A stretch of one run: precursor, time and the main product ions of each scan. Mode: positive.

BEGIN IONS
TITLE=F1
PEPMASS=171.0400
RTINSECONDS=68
71.9294 5
72.9372 5
81.0336 15
89.9402 41
96.9610 29
107.0130 25
109.0289 55
112.9558 49
113.9620 7
125.0237 22
127.0392 42
128.9504 28
130.9682 44
131.9294 6
135.0088 9
153.0184 100
154.0210 11
158.0818 7
END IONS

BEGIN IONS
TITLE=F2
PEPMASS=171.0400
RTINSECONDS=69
71.9274 7
81.0339 11
89.9407 52
96.9604 43
97.9643 5
107.0138 29
109.0286 59
112.9564 48
113.9646 4
125.0238 30
127.0398 53
128.9523 35
130.9674 43
131.9292 7
135.0092 10
153.0192 100
154.0243 11
171.0429 5
END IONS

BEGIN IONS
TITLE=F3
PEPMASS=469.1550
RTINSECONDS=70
139.0402 97
163.0398 100
175.0392 12
181.0489 52
205.0513 52
235.0600 37
247.0581 43
265.0715 24
283.0823 62
301.0659 25
301.0903 70
301.9552 14
305.0641 17
313.0688 11
319.0816 34
331.0829 17
349.0931 13
373.0896 26
END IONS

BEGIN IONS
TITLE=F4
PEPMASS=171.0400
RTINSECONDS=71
81.0348 16
89.9404 63
96.9615 71
97.9640 8
107.0127 27
109.0306 58
111.9826 9
112.9561 71
125.0241 34
127.0406 47
128.9518 37
129.9487 9
130.9663 74
135.0063 9
153.0195 100
154.0224 8
158.0843 12
171.0413 12
END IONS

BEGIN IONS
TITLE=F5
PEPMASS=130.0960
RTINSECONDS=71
57.0343 2
72.9387 2
84.0448 9
84.0827 2
85.0288 100
86.0330 5
96.9615 3
112.0760 15
113.9652 4
END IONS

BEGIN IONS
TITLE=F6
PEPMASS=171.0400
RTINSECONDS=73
71.9294 7
72.9369 9
81.0332 6
89.0714 7
89.9405 100
96.9610 90
97.9618 11
107.0141 15
109.0288 31
112.9565 94
113.9644 9
125.0239 24
127.0392 42
128.9515 62
129.9546 13
130.9669 96
131.9324 8
153.0206 61
END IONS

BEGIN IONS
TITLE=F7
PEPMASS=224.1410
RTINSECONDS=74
79.0539 10
93.0703 28
94.0738 3
97.9663 6
101.9510 3
119.0482 3
121.0657 20
138.0563 4
139.0397 18
141.9606 3
148.9547 3
154.0487 10
165.0555 100
166.0606 7
168.0269 4
178.0891 10
182.0441 13
186.0425 3
END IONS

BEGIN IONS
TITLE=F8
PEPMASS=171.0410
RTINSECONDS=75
71.9306 7
72.9371 5
81.0344 5
84.0444 6
89.9400 100
96.9610 81
107.0137 11
109.0284 21
112.9561 100
113.9648 7
125.0242 12
127.0406 16
128.9511 54
129.9501 5
130.9671 77
153.0186 35
155.9769 5
158.0829 7
END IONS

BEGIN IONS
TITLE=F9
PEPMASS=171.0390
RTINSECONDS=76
71.9293 8
72.9382 9
89.9401 86
96.9618 97
97.9626 7
107.0136 8
109.0299 14
112.9564 100
113.9638 11
125.0233 11
127.0386 9
128.9516 62
129.9501 4
130.9663 91
131.9305 6
137.9812 4
153.0201 27
158.0825 9
END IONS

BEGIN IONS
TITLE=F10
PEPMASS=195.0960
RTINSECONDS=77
72.9383 8
110.0702 7
113.9649 26
115.9372 5
118.9258 15
121.0766 18
133.0767 5
133.9487 36
134.9553 19
135.0435 12
135.0921 20
136.9280 6
137.0725 4
138.0665 100
139.0701 6
151.0863 5
163.0870 55
181.0983 32
END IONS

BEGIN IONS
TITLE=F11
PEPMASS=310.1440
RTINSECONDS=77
97.0284 8
120.0816 31
127.0393 12
132.0824 22
133.0838 4
143.0564 8
144.0802 6
161.0694 6
166.0850 45
178.0868 18
230.9200 5
244.0983 11
246.1100 17
264.1229 72
265.1259 13
282.1322 5
292.1183 100
293.1228 16
END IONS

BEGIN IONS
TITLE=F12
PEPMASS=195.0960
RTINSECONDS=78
72.9374 5
109.0761 7
110.0728 6
113.9636 24
118.9255 14
121.0769 37
133.0768 8
133.9487 19
134.9554 14
135.0457 12
135.0925 30
137.0717 7
138.0664 84
139.0691 8
145.0759 5
151.0874 8
163.0869 100
181.0974 49
END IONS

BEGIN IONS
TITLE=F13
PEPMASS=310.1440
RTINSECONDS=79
97.0285 8
120.0802 26
121.0840 6
127.0398 4
132.0823 18
143.0595 4
161.0723 4
166.0856 36
178.0867 21
230.9137 7
232.8994 5
244.0960 14
246.1123 18
264.1237 64
265.1255 11
282.1300 5
292.1177 100
293.1235 13
END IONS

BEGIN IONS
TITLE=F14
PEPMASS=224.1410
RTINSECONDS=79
60.0818 4
70.0649 3
79.0542 8
93.0700 37
97.9702 11
101.9516 8
113.9619 3
116.0701 4
121.0649 28
122.0681 4
133.9455 3
137.9613 3
141.9585 5
150.9512 3
161.9454 3
165.0544 100
166.0587 8
167.0692 3
END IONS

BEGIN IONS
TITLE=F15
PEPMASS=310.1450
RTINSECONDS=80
97.0290 9
120.0810 29
127.0390 9
132.0802 23
139.0412 7
143.0569 11
156.0799 7
161.0688 13
166.0874 38
178.0853 17
225.0338 9
230.9145 8
244.0938 7
246.1142 20
264.1249 85
265.1204 11
292.1187 100
293.1208 23
END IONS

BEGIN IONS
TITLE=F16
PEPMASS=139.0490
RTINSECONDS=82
56.9659 14
60.9870 24
67.9927 16
76.9965 17
79.0193 9
80.9456 12
86.0057 23
97.9672 23
97.9935 15
98.9619 100
98.9835 22
98.9941 11
100.9570 34
102.0132 80
107.9955 13
111.0433 14
112.0391 15
116.0044 13
END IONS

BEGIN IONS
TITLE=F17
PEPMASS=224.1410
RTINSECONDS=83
79.0537 4
93.0704 37
97.9707 7
101.9489 9
108.0437 3
113.9666 4
116.0719 3
119.0506 10
121.0657 34
122.0698 5
130.9457 3
136.0432 7
141.9583 5
165.0558 100
166.0490 7
166.0600 15
207.0773 6
208.9728 3
END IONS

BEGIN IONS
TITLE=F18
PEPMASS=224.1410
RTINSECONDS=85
58.0654 3
60.0798 3
79.0555 10
84.0442 3
93.0705 32
94.0740 3
97.9683 9
101.9496 7
113.9633 3
119.0516 4
121.0656 27
136.0404 9
137.9607 3
141.9584 6
165.0555 100
166.0540 25
207.0778 7
209.0931 3
END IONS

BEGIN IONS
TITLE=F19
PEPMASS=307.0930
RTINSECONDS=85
61.0088 16
138.0556 16
139.0413 100
150.9533 18
152.9413 12
168.9189 25
181.0584 15
184.9162 20
202.9825 18
203.0312 17
212.9035 31
221.9827 33
223.9393 23
230.9028 31
230.9169 87
269.0054 16
289.0344 29
292.1180 32
END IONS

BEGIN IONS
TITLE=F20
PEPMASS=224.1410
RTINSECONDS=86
58.0670 2
60.0822 4
70.0634 3
79.0551 7
91.0546 3
93.0703 29
97.9697 8
101.9511 10
119.0516 7
121.0658 29
122.0714 4
138.9729 2
141.9365 3
141.9605 6
150.9518 3
165.0546 100
166.0568 15
209.0931 5
END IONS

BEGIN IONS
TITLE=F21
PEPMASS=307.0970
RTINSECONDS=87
113.0590 9
131.0702 9
139.0395 81
140.0457 16
159.9843 8
168.9165 21
184.9135 19
221.9841 13
223.9381 14
228.0155 10
230.8972 13
230.9162 100
231.9197 10
232.9169 10
245.0490 9
264.1197 16
264.9698 11
292.1132 14
END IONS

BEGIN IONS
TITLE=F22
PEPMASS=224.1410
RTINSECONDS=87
58.0693 3
60.0802 4
79.0545 9
93.0708 30
97.9690 11
101.9493 9
119.0496 10
121.0650 39
122.0671 4
137.9695 4
138.9517 2
140.9640 4
141.9611 6
147.0042 3
162.0711 3
165.0554 100
166.0458 3
166.0606 10
END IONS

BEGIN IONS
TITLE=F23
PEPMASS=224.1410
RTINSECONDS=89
60.0794 3
79.0557 6
93.0705 42
94.0725 3
97.9691 6
101.9491 6
113.9637 2
121.0643 34
122.0678 3
141.9608 5
146.9993 3
153.0474 2
161.9427 3
165.0554 100
166.0573 12
167.0605 3
END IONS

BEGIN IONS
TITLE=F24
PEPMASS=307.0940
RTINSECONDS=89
139.0397 100
140.0424 14
164.9974 8
168.9172 18
169.0490 6
181.0505 18
189.0143 6
209.9646 8
219.0116 6
221.9880 12
223.9372 6
230.9180 83
230.9575 6
233.9827 6
250.9837 7
251.9939 32
266.0653 6
275.0131 6
END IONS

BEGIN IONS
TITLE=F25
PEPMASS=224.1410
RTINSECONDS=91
79.0540 8
91.0550 3
93.0700 40
97.9693 10
107.0001 3
119.0515 3
121.0655 26
136.9964 3
139.9548 6
141.9630 5
165.0554 100
166.0567 9
181.0713 9
182.0768 5
187.0823 10
208.0265 3
208.0376 6
219.0216 7
END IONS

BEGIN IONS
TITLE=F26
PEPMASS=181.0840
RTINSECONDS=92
69.0452 5
96.0568 7
97.9696 36
108.0564 15
110.0723 18
122.0593 5
135.0453 13
135.0673 24
137.0835 52
138.0666 66
139.0698 6
141.9598 11
153.0565 6
163.0403 53
163.0620 100
164.0428 6
164.0645 11
END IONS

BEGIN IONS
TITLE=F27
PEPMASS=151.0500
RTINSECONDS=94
70.9419 4
70.9600 4
71.9509 3
72.9378 42
77.0376 6
95.0497 11
105.0340 7
107.0489 9
111.9685 7
111.9828 2
113.9646 100
123.0448 94
124.0482 16
125.0579 6
133.0288 52
134.0319 3
135.0460 4
136.0413 15
END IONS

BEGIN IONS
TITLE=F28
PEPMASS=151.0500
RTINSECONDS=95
70.9411 7
70.9574 2
72.9376 50
77.0387 2
95.0471 3
102.9309 3
108.0525 4
111.9688 7
111.9857 3
113.9644 100
123.0442 31
126.0579 3
132.9400 4
133.0289 13
135.0440 4
135.9278 3
136.0390 18
136.0498 3
END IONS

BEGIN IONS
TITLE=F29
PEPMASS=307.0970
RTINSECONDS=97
139.0395 100
140.0430 9
151.0398 6
163.0388 10
169.0494 5
181.0503 11
195.0638 3
223.0626 3
247.0615 2
END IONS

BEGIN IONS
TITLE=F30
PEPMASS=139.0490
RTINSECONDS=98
65.0365 12
76.9978 18
83.0524 10
85.0239 11
86.0047 24
93.0337 35
97.0291 12
98.9618 100
98.9855 26
100.9574 38
102.0145 75
107.0019 24
109.0762 19
111.0450 68
116.0091 11
120.0174 10
121.0287 43
121.0774 91
END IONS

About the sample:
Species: Camellia sinensis
Run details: material: green tea
Dataset: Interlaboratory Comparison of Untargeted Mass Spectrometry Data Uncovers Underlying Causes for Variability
